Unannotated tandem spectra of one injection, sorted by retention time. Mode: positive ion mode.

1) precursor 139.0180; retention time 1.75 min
| m/z | rel. int. |
|---|---|
| 56.9651 | 10 |
| 74.0965 | 88 |
| 80.9451 | 13 |
| 93.0699 | 3 |
| 94.0652 | 3 |
| 97.0650 | 4 |
| 98.9555 | 7 |
| 110.0603 | 5 |
| 114.0890 | 11 |
| 114.9709 | 8 |
| 115.9701 | 9 |
| 116.9661 | 100 |

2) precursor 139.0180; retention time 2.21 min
| m/z | rel. int. |
|---|---|
| 56.9651 | 13 |
| 74.0964 | 57 |
| 80.9450 | 15 |
| 93.0699 | 4 |
| 94.0651 | 4 |
| 97.0648 | 5 |
| 98.9556 | 7 |
| 110.0600 | 4 |
| 111.9684 | 3 |
| 114.0889 | 7 |
| 114.9709 | 7 |
| 115.9699 | 8 |
| 116.9660 | 100 |
| 122.0600 | 3 |

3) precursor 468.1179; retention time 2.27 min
| m/z | rel. int. |
|---|---|
| 98.9751 | 10 |
| 112.9906 | 4 |
| 116.9859 | 7 |
| 131.0014 | 8 |
| 134.9964 | 4 |
| 149.0122 | 5 |
| 157.0171 | 6 |
| 173.0121 | 7 |
| 175.0277 | 16 |
| 187.0279 | 21 |
| 191.0227 | 29 |
| 193.0385 | 3 |
| 205.0383 | 65 |
| 206.0419 | 3 |
| 209.0335 | 5 |
| 223.0490 | 45 |
| 229.0383 | 8 |
| 233.0333 | 11 |
| 247.0489 | 100 |
| 248.0525 | 7 |
| 265.0595 | 74 |
| 266.0629 | 6 |
| 288.0755 | 7 |
| 289.0592 | 27 |
| 307.0699 | 14 |
| 426.1070 | 9 |
| 468.1177 | 90 |

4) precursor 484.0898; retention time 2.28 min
| m/z | rel. int. |
|---|---|
| 117.0546 | 5 |
| 132.9581 | 3 |
| 146.9738 | 6 |
| 150.9687 | 4 |
| 158.9738 | 16 |
| 164.9844 | 3 |
| 170.9740 | 4 |
| 172.9895 | 12 |
| 176.9844 | 17 |
| 186.9688 | 4 |
| 188.9845 | 24 |
| 191.0001 | 4 |
| 202.9997 | 5 |
| 206.9951 | 24 |
| 221.0106 | 9 |
| 230.9948 | 4 |
| 245.0105 | 21 |
| 247.9982 | 3 |
| 249.0062 | 7 |
| 263.0212 | 79 |
| 264.0239 | 7 |
| 281.0322 | 4 |
| 287.0211 | 18 |
| 305.0316 | 100 |
| 306.0345 | 11 |

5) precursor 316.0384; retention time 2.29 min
| m/z | rel. int. |
|---|---|
| 72.9371 | 4 |
| 81.0334 | 4 |
| 90.9477 | 4 |
| 105.0336 | 100 |
| 106.0369 | 6 |
| 117.0547 | 4 |
| 134.0602 | 11 |
| 134.9890 | 3 |
| 177.9950 | 6 |
| 182.9738 | 5 |
| 191.9742 | 7 |
| 196.0056 | 10 |
| 200.9849 | 3 |
| 208.0056 | 15 |
| 209.9849 | 47 |
| 210.9874 | 4 |
| 221.9848 | 29 |
| 227.9955 | 29 |
| 228.9990 | 4 |
| 231.0216 | 79 |
| 232.0247 | 9 |
| 233.0007 | 10 |
| 238.9875 | 8 |
| 239.9950 | 8 |
| 249.0082 | 3 |
| 255.0842 | 12 |
| 263.0112 | 7 |
| 273.0252 | 4 |

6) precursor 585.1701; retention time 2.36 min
| m/z | rel. int. |
|---|---|
| 98.9751 | 14 |
| 112.9909 | 5 |
| 116.9859 | 9 |
| 131.0016 | 9 |
| 149.0122 | 4 |
| 169.0174 | 6 |
| 170.9960 | 4 |
| 173.0121 | 34 |
| 187.0279 | 16 |
| 189.0070 | 6 |
| 191.0228 | 70 |
| 205.0383 | 14 |
| 209.0333 | 10 |
| 229.0384 | 22 |
| 233.0333 | 48 |
| 247.0489 | 66 |
| 248.0523 | 4 |
| 251.0442 | 7 |
| 265.0595 | 31 |
| 289.0595 | 100 |
| 290.0632 | 9 |
| 293.0545 | 3 |
| 307.0700 | 37 |
| 331.0687 | 6 |
| 335.0648 | 68 |
| 336.0687 | 6 |
| 497.1552 | 5 |
| 539.1648 | 6 |

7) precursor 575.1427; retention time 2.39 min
| m/z | rel. int. |
|---|---|
| 98.9756 | 11 |
| 116.9860 | 4 |
| 131.0018 | 4 |
| 149.0125 | 4 |
| 173.0117 | 24 |
| 187.0279 | 14 |
| 191.0228 | 66 |
| 205.0390 | 12 |
| 209.0328 | 4 |
| 229.0385 | 25 |
| 233.0338 | 39 |
| 247.0491 | 69 |
| 251.0441 | 8 |
| 265.0593 | 34 |
| 289.0596 | 100 |
| 290.0627 | 9 |
| 307.0704 | 33 |
| 312.9992 | 3 |
| 315.1053 | 13 |
| 325.0363 | 91 |
| 326.0385 | 5 |
| 539.1641 | 5 |

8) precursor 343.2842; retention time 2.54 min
| m/z | rel. int. |
|---|---|
| 57.0338 | 39 |
| 57.0702 | 54 |
| 69.0700 | 39 |
| 71.0856 | 54 |
| 75.0441 | 37 |
| 81.0699 | 31 |
| 83.0855 | 42 |
| 85.1012 | 30 |
| 95.0855 | 34 |
| 97.1012 | 43 |
| 111.1170 | 20 |
| 117.0546 | 100 |
| 120.0809 | 38 |
| 121.1011 | 34 |
| 125.0960 | 21 |
| 131.0702 | 28 |
| 135.1169 | 32 |
| 139.1118 | 19 |
| 149.1326 | 35 |
| 159.0654 | 19 |
| 171.0654 | 19 |
| 191.0915 | 47 |
| 247.2419 | 60 |
| 259.0757 | 41 |
| 265.2524 | 94 |
| 277.0866 | 32 |
| 289.1279 | 25 |
| 307.1388 | 30 |

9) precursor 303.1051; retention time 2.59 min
| m/z | rel. int. |
|---|---|
| 113.0597 | 16 |
| 137.0598 | 1 |
| 243.0838 | 1 |
| 263.0219 | 1 |
| 303.1050 | 100 |

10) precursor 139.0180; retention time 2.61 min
| m/z | rel. int. |
|---|---|
| 56.9651 | 16 |
| 74.0965 | 100 |
| 80.9451 | 8 |
| 93.0700 | 3 |
| 94.0653 | 3 |
| 97.0651 | 3 |
| 98.9555 | 3 |
| 110.0602 | 4 |
| 114.0890 | 11 |
| 114.9709 | 4 |
| 115.9702 | 4 |
| 116.9661 | 48 |
| 120.0446 | 8 |

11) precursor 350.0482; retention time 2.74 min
| m/z | rel. int. |
|---|---|
| 117.0544 | 3 |
| 135.0029 | 4 |
| 163.0065 | 6 |
| 181.0172 | 35 |
| 199.0278 | 53 |
| 200.0311 | 4 |
| 217.0384 | 7 |
| 226.9695 | 3 |
| 244.9786 | 15 |
| 262.9897 | 100 |
| 263.9924 | 8 |
| 267.9948 | 6 |
| 281.0003 | 74 |
| 282.0035 | 6 |
| 286.0058 | 38 |
| 287.0083 | 4 |
| 287.1109 | 3 |
| 289.1149 | 14 |
| 304.0162 | 20 |
| 308.9671 | 12 |
| 309.0201 | 5 |

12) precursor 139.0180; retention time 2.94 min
| m/z | rel. int. |
|---|---|
| 56.9651 | 17 |
| 74.0964 | 100 |
| 80.9451 | 6 |
| 94.0651 | 4 |
| 110.0601 | 4 |
| 114.0888 | 12 |
| 116.9659 | 31 |

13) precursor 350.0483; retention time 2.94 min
| m/z | rel. int. |
|---|---|
| 113.0597 | 4 |
| 117.0547 | 4 |
| 135.0029 | 4 |
| 163.0063 | 5 |
| 181.0174 | 30 |
| 199.0279 | 50 |
| 200.0305 | 4 |
| 217.0388 | 6 |
| 222.0440 | 3 |
| 234.9281 | 4 |
| 244.9784 | 16 |
| 247.0864 | 3 |
| 262.9899 | 100 |
| 263.9930 | 9 |
| 267.9937 | 7 |
| 281.0003 | 74 |
| 282.0030 | 7 |
| 286.0057 | 39 |
| 304.0161 | 21 |
| 308.9677 | 9 |
| 309.0214 | 6 |

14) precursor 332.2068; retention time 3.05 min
| m/z | rel. int. |
|---|---|
| 58.0654 | 4 |
| 90.9767 | 4 |
| 95.0854 | 3 |
| 113.0596 | 13 |
| 115.0869 | 3 |
| 117.0547 | 3 |
| 135.0029 | 100 |
| 159.0655 | 4 |
| 217.1051 | 20 |
| 220.9058 | 3 |
| 230.0286 | 4 |
| 236.9661 | 13 |
| 248.9004 | 8 |
| 254.8890 | 3 |
| 264.9598 | 17 |
| 304.9536 | 4 |
| 308.9005 | 8 |

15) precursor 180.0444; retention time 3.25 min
| m/z | rel. int. |
|---|---|
| 56.9651 | 86 |
| 67.0544 | 4 |
| 74.0965 | 8 |
| 95.0856 | 4 |
| 97.9914 | 52 |
| 105.0335 | 6 |
| 111.9683 | 13 |
| 113.9638 | 3 |
| 116.0019 | 35 |
| 116.9730 | 4 |
| 121.1013 | 4 |
| 125.0154 | 12 |
| 127.0124 | 4 |
| 129.9790 | 6 |
| 134.0125 | 3 |
| 135.1169 | 3 |
| 138.0546 | 4 |
| 139.0181 | 7 |
| 139.9641 | 4 |
| 139.9812 | 11 |
| 140.0682 | 100 |
| 157.9734 | 6 |
| 157.9926 | 9 |

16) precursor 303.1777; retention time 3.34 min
| m/z | rel. int. |
|---|---|
| 69.0337 | 1 |
| 113.0597 | 33 |
| 303.1777 | 100 |

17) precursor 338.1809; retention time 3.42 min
| m/z | rel. int. |
|---|---|
| 117.0549 | 19 |
| 137.0192 | 4 |
| 155.0297 | 3 |
| 159.0642 | 5 |
| 161.0192 | 3 |
| 167.0298 | 3 |
| 177.0339 | 14 |
| 179.0298 | 27 |
| 193.0447 | 3 |
| 197.0401 | 23 |
| 211.0558 | 39 |
| 221.0403 | 22 |
| 233.0597 | 10 |
| 235.0557 | 12 |
| 251.0702 | 11 |
| 253.0665 | 100 |
| 254.0692 | 8 |
| 275.0704 | 11 |
| 295.0757 | 22 |

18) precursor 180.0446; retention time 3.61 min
| m/z | rel. int. |
|---|---|
| 56.9651 | 83 |
| 74.0965 | 9 |
| 93.0700 | 3 |
| 95.0856 | 3 |
| 97.9914 | 50 |
| 105.0335 | 5 |
| 111.9684 | 6 |
| 116.0020 | 30 |
| 116.9728 | 4 |
| 121.1012 | 4 |
| 123.0804 | 3 |
| 125.0155 | 3 |
| 134.0125 | 4 |
| 138.0553 | 3 |
| 139.0180 | 8 |
| 139.9827 | 5 |
| 140.0683 | 100 |
| 157.9740 | 3 |
| 157.9928 | 6 |

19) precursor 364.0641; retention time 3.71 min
| m/z | rel. int. |
|---|---|
| 109.0649 | 6 |
| 123.0805 | 4 |
| 159.0648 | 4 |
| 177.0224 | 3 |
| 195.0330 | 23 |
| 213.0435 | 50 |
| 214.0471 | 4 |
| 231.0546 | 7 |
| 236.0593 | 3 |
| 258.9943 | 13 |
| 277.0054 | 100 |
| 278.0092 | 10 |
| 282.0107 | 8 |
| 291.1953 | 16 |
| 295.0159 | 59 |
| 296.0189 | 5 |
| 300.0213 | 42 |
| 301.0237 | 4 |
| 303.2292 | 4 |
| 318.0324 | 19 |
| 322.9824 | 4 |
| 323.0366 | 9 |
| 341.0479 | 3 |

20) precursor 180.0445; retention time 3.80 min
| m/z | rel. int. |
|---|---|
| 56.9651 | 79 |
| 74.0965 | 8 |
| 97.9914 | 46 |
| 105.0335 | 5 |
| 111.9685 | 6 |
| 115.0409 | 9 |
| 116.0019 | 29 |
| 116.9725 | 4 |
| 121.1011 | 4 |
| 123.0806 | 3 |
| 124.0463 | 12 |
| 134.0126 | 4 |
| 138.0560 | 4 |
| 139.0179 | 8 |
| 139.9823 | 4 |
| 140.0683 | 100 |
| 157.9927 | 5 |

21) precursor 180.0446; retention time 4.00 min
| m/z | rel. int. |
|---|---|
| 56.9651 | 82 |
| 74.0965 | 8 |
| 97.9914 | 51 |
| 105.0334 | 4 |
| 111.9683 | 4 |
| 116.0019 | 32 |
| 116.9724 | 5 |
| 121.1013 | 4 |
| 134.0125 | 4 |
| 139.0180 | 9 |
| 139.9822 | 3 |
| 140.0683 | 100 |
| 157.9927 | 5 |

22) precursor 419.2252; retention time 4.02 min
| m/z | rel. int. |
|---|---|
| 67.0543 | 3 |
| 85.0284 | 2 |
| 127.0123 | 18 |
| 140.0076 | 10 |
| 141.0191 | 2 |
| 181.0591 | 14 |
| 182.0639 | 2 |
| 186.0914 | 13 |
| 187.0991 | 17 |
| 188.1026 | 3 |
| 191.0434 | 2 |
| 192.0499 | 2 |
| 196.0702 | 23 |
| 197.0737 | 3 |
| 206.0545 | 5 |
| 207.0574 | 2 |
| 209.0542 | 25 |
| 210.0576 | 4 |
| 222.0682 | 3 |
| 223.0711 | 2 |
| 224.0650 | 57 |
| 225.0685 | 8 |
| 242.0756 | 26 |
| 243.0790 | 4 |
| 361.2196 | 14 |
| 362.2237 | 2 |
| 419.2250 | 100 |

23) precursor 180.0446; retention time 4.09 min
| m/z | rel. int. |
|---|---|
| 56.9651 | 60 |
| 72.0808 | 4 |
| 74.0964 | 9 |
| 83.0491 | 4 |
| 97.9914 | 36 |
| 100.0757 | 3 |
| 105.0335 | 3 |
| 111.9684 | 3 |
| 113.9637 | 3 |
| 116.0019 | 22 |
| 116.9724 | 4 |
| 121.1012 | 4 |
| 123.0804 | 3 |
| 125.0153 | 5 |
| 139.0179 | 6 |
| 140.0682 | 100 |
| 157.9927 | 3 |

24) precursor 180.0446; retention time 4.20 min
| m/z | rel. int. |
|---|---|
| 56.9651 | 74 |
| 74.0965 | 8 |
| 97.9913 | 48 |
| 105.0336 | 5 |
| 116.0019 | 28 |
| 116.9723 | 5 |
| 134.0127 | 3 |
| 138.0550 | 3 |
| 139.0180 | 8 |
| 140.0682 | 100 |
| 157.9925 | 4 |

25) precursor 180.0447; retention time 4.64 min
| m/z | rel. int. |
|---|---|
| 56.9651 | 70 |
| 74.0965 | 7 |
| 95.0856 | 3 |
| 97.9914 | 44 |
| 105.0335 | 4 |
| 116.0020 | 25 |
| 116.9721 | 8 |
| 121.1012 | 3 |
| 123.0805 | 3 |
| 134.0125 | 3 |
| 139.0179 | 11 |
| 139.1117 | 4 |
| 139.9893 | 6 |
| 140.0683 | 100 |
| 157.9927 | 4 |
| 161.1325 | 3 |

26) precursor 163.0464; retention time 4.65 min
| m/z | rel. int. |
|---|---|
| 100.0237 | 14 |
| 116.9665 | 4 |
| 118.0349 | 4 |
| 122.0192 | 6 |
| 122.0601 | 3 |
| 123.0387 | 3 |
| 123.0548 | 3 |
| 138.0344 | 4 |
| 139.0291 | 3 |
| 139.9822 | 30 |
| 140.0299 | 89 |
| 141.0248 | 12 |
| 144.0655 | 3 |
| 146.0602 | 3 |
| 146.0810 | 7 |
| 163.0459 | 100 |

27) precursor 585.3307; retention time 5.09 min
| m/z | rel. int. |
|---|---|
| 213.1638 | 5 |
| 245.1538 | 5 |
| 285.1233 | 5 |
| 299.1391 | 15 |
| 319.2418 | 5 |
| 337.2525 | 7 |
| 355.2631 | 100 |
| 356.2666 | 21 |
| 373.2736 | 33 |
| 374.2771 | 7 |

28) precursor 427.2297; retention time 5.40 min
| m/z | rel. int. |
|---|---|
| 59.0506 | 1 |
| 89.0611 | 1 |
| 117.0563 | 1 |
| 287.1163 | 1 |
| 305.1268 | 1 |
| 367.2091 | 22 |
| 368.2124 | 4 |
| 385.1533 | 2 |
| 409.2572 | 1 |
| 427.2291 | 100 |

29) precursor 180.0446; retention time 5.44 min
| m/z | rel. int. |
|---|---|
| 56.9651 | 70 |
| 74.0965 | 8 |
| 97.9914 | 40 |
| 105.0337 | 4 |
| 116.0020 | 22 |
| 116.9720 | 16 |
| 138.0552 | 4 |
| 139.0181 | 12 |
| 139.9885 | 14 |
| 140.0683 | 100 |

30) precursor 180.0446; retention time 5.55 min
| m/z | rel. int. |
|---|---|
| 56.9651 | 51 |
| 74.0965 | 9 |
| 97.9914 | 33 |
| 105.0335 | 4 |
| 116.0020 | 19 |
| 116.9720 | 15 |
| 121.1012 | 3 |
| 138.0551 | 3 |
| 139.0180 | 11 |
| 139.9882 | 13 |
| 140.0682 | 100 |

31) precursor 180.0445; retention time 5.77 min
| m/z | rel. int. |
|---|---|
| 56.9651 | 43 |
| 74.0965 | 8 |
| 97.9914 | 24 |
| 116.0019 | 15 |
| 116.9720 | 16 |
| 139.0179 | 7 |
| 139.9882 | 15 |
| 140.0683 | 100 |

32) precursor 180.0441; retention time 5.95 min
| m/z | rel. int. |
|---|---|
| 56.9651 | 31 |
| 74.0965 | 8 |
| 97.9914 | 19 |
| 116.0020 | 11 |
| 116.9720 | 17 |
| 139.0180 | 6 |
| 139.9881 | 15 |
| 140.0683 | 100 |

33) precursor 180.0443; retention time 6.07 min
| m/z | rel. int. |
|---|---|
| 56.9651 | 47 |
| 74.0965 | 8 |
| 97.9914 | 27 |
| 98.9754 | 5 |
| 105.0336 | 6 |
| 116.0020 | 16 |
| 116.9720 | 30 |
| 116.9849 | 5 |
| 134.9965 | 5 |
| 138.0554 | 4 |
| 139.0180 | 9 |
| 139.9881 | 31 |
| 140.0683 | 100 |
| 155.9748 | 4 |
| 158.0125 | 3 |

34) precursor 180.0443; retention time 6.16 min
| m/z | rel. int. |
|---|---|
| 56.9651 | 23 |
| 74.0965 | 8 |
| 97.9914 | 14 |
| 116.0019 | 8 |
| 116.9719 | 16 |
| 139.0180 | 5 |
| 139.9881 | 17 |
| 140.0682 | 100 |

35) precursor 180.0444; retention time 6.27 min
| m/z | rel. int. |
|---|---|
| 56.9651 | 24 |
| 74.0965 | 9 |
| 97.9914 | 14 |
| 116.0019 | 7 |
| 116.9719 | 20 |
| 139.0179 | 5 |
| 139.9880 | 21 |
| 140.0682 | 100 |

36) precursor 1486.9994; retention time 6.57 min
| m/z | rel. int. |
|---|---|
| 104.1068 | 74 |
| 124.9996 | 4 |
| 184.0730 | 100 |
| 478.3286 | 13 |
| 496.3388 | 75 |
| 497.3421 | 12 |
| 599.4384 | 3 |
| 991.6694 | 33 |
| 992.6726 | 12 |

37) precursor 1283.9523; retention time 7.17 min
| m/z | rel. int. |
|---|---|
| 104.1069 | 15 |
| 124.9997 | 4 |
| 184.0732 | 100 |
| 185.0766 | 3 |
| 524.3709 | 12 |
| 760.5832 | 13 |
| 761.5861 | 4 |
| 1283.9504 | 6 |

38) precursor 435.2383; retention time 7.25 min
| m/z | rel. int. |
|---|---|
| 67.0561 | 2 |
| 81.0665 | 1 |
| 81.0719 | 4 |
| 86.0984 | 2 |
| 95.0877 | 4 |
| 98.9863 | 4 |
| 109.1035 | 3 |
| 121.1036 | 2 |
| 123.1193 | 2 |
| 155.0129 | 11 |
| 155.0726 | 2 |
| 159.0678 | 2 |
| 173.0210 | 1 |
| 184.0733 | 3 |
| 237.1844 | 1 |
| 245.2269 | 3 |
| 263.2371 | 8 |
| 264.2420 | 1 |
| 277.1774 | 26 |
| 278.1808 | 4 |
| 337.2735 | 8 |
| 338.2776 | 2 |
| 353.2313 | 2 |
| 371.1720 | 1 |
| 375.2140 | 35 |
| 376.2174 | 8 |
| 394.1884 | 2 |
| 435.2336 | 100 |

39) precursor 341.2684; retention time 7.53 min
| m/z | rel. int. |
|---|---|
| 55.0546 | 36 |
| 57.0702 | 33 |
| 67.0543 | 18 |
| 69.0700 | 99 |
| 71.0856 | 19 |
| 81.0699 | 48 |
| 83.0855 | 100 |
| 95.0855 | 51 |
| 97.1012 | 96 |
| 107.0856 | 17 |
| 109.1012 | 35 |
| 111.1168 | 47 |
| 119.0856 | 17 |
| 121.1012 | 22 |
| 123.1168 | 19 |
| 125.1325 | 17 |
| 133.1012 | 31 |
| 135.1169 | 19 |
| 147.1168 | 24 |
| 149.1326 | 20 |
| 161.1325 | 23 |
| 163.1481 | 17 |
| 165.1273 | 16 |
| 175.1480 | 17 |
| 179.1431 | 14 |
| 245.2264 | 35 |
| 263.2370 | 35 |
| 341.2664 | 81 |

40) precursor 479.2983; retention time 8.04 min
| m/z | rel. int. |
|---|---|
| 86.0924 | 1 |
| 86.0983 | 3 |
| 125.0022 | 1 |
| 163.0179 | 1 |
| 184.0734 | 1 |
| 321.2396 | 2 |
| 363.2505 | 4 |
| 419.2770 | 26 |
| 420.2804 | 6 |
| 479.2972 | 100 |

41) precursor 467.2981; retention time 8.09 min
| m/z | rel. int. |
|---|---|
| 184.0733 | 2 |
| 351.2508 | 3 |
| 407.2768 | 27 |
| 408.2800 | 5 |
| 467.2979 | 100 |

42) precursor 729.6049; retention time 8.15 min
| m/z | rel. int. |
|---|---|
| 86.0964 | 9 |
| 104.9923 | 7 |
| 124.9998 | 4 |
| 184.0732 | 100 |
| 185.0768 | 4 |
| 327.2268 | 14 |
| 387.2480 | 19 |
| 388.2514 | 3 |

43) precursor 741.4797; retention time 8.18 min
| m/z | rel. int. |
|---|---|
| 170.9949 | 6 |
| 174.9900 | 9 |
| 181.0520 | 5 |
| 184.0733 | 3 |
| 185.0109 | 14 |
| 189.0056 | 24 |
| 195.0676 | 5 |
| 199.0263 | 14 |
| 203.0212 | 15 |
| 212.0214 | 6 |
| 213.0420 | 9 |
| 217.0369 | 5 |
| 226.0368 | 5 |
| 227.0578 | 5 |
| 241.0735 | 4 |
| 255.0889 | 4 |
| 269.1047 | 5 |
| 283.1204 | 4 |
| 335.1504 | 5 |
| 337.1735 | 13 |
| 338.1870 | 10 |
| 339.1826 | 100 |
| 340.1843 | 20 |
| 357.1934 | 10 |
| 378.2094 | 4 |
| 379.2119 | 3 |
| 380.2091 | 37 |
| 381.2114 | 8 |

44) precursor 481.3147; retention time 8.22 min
| m/z | rel. int. |
|---|---|
| 117.0564 | 3 |
| 159.0650 | 2 |
| 170.9948 | 4 |
| 174.9900 | 5 |
| 181.0516 | 3 |
| 185.0107 | 9 |
| 189.0056 | 13 |
| 195.0679 | 2 |
| 199.0263 | 7 |
| 203.0213 | 7 |
| 212.0216 | 3 |
| 213.0420 | 5 |
| 217.0369 | 3 |
| 226.0367 | 2 |
| 227.0582 | 3 |
| 241.0731 | 2 |
| 269.1043 | 2 |
| 323.2556 | 10 |
| 335.1516 | 2 |
| 337.1667 | 6 |
| 339.1826 | 49 |
| 340.1854 | 9 |
| 357.1935 | 6 |
| 380.2091 | 15 |
| 381.2124 | 3 |
| 421.2922 | 22 |
| 422.2954 | 5 |
| 481.3102 | 100 |

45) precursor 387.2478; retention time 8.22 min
| m/z | rel. int. |
|---|---|
| 104.9923 | 50 |
| 327.2270 | 100 |
| 328.2303 | 19 |
| 387.2480 | 57 |

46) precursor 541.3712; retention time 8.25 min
| m/z | rel. int. |
|---|---|
| 481.3498 | 57 |
| 482.3532 | 14 |
| 541.3711 | 100 |

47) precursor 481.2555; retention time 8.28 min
| m/z | rel. int. |
|---|---|
| 167.0365 | 5 |
| 170.9948 | 8 |
| 174.9900 | 14 |
| 181.0521 | 6 |
| 185.0107 | 16 |
| 189.0056 | 37 |
| 195.0679 | 7 |
| 199.0263 | 20 |
| 203.0213 | 22 |
| 212.0215 | 12 |
| 213.0419 | 12 |
| 217.0368 | 9 |
| 226.0370 | 10 |
| 227.0580 | 7 |
| 240.0525 | 7 |
| 241.0737 | 5 |
| 255.0895 | 5 |
| 269.1048 | 5 |
| 323.2554 | 5 |
| 335.1512 | 7 |
| 337.1667 | 16 |
| 339.1826 | 100 |
| 340.1850 | 20 |
| 357.1929 | 12 |
| 380.2091 | 77 |
| 381.2116 | 18 |
| 421.2927 | 28 |
| 422.2957 | 7 |

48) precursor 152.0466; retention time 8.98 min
| m/z | rel. int. |
|---|---|
| 78.9987 | 3 |
| 88.0041 | 23 |
| 89.0018 | 9 |
| 100.0140 | 4 |
| 110.0200 | 6 |
| 111.0200 | 100 |
| 112.0176 | 38 |
| 115.9637 | 5 |

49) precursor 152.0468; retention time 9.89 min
| m/z | rel. int. |
|---|---|
| 88.0042 | 19 |
| 89.0019 | 7 |
| 100.0142 | 4 |
| 110.0200 | 9 |
| 111.0201 | 100 |
| 112.0177 | 38 |
| 115.9639 | 4 |

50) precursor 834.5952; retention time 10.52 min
| m/z | rel. int. |
|---|---|
| 86.0964 | 16 |
| 124.9998 | 3 |
| 146.9818 | 16 |
| 184.0734 | 100 |
| 185.0771 | 4 |
| 651.5317 | 5 |
| 775.5242 | 6 |
| 834.5982 | 11 |

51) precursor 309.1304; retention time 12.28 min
| m/z | rel. int. |
|---|---|
| 84.9597 | 2 |
| 117.0545 | 1 |
| 159.0654 | 1 |
| 174.9006 | 1 |
| 184.8846 | 1 |
| 192.9114 | 1 |
| 202.8956 | 6 |
| 203.8958 | 1 |
| 210.9213 | 1 |
| 220.9061 | 19 |
| 221.9064 | 3 |
| 222.9059 | 1 |
| 225.9112 | 3 |
| 238.9167 | 4 |
| 239.9176 | 1 |
| 243.9222 | 10 |
| 244.9228 | 2 |
| 245.9219 | 1 |
| 261.9324 | 2 |
| 266.9384 | 6 |
| 267.9395 | 1 |
| 309.1308 | 100 |

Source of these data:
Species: Baboon
Acquired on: Q Exactive
Study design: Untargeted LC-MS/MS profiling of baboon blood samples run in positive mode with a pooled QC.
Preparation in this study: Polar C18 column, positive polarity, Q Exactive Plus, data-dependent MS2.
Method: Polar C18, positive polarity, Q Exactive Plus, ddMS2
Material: blood
Dataset: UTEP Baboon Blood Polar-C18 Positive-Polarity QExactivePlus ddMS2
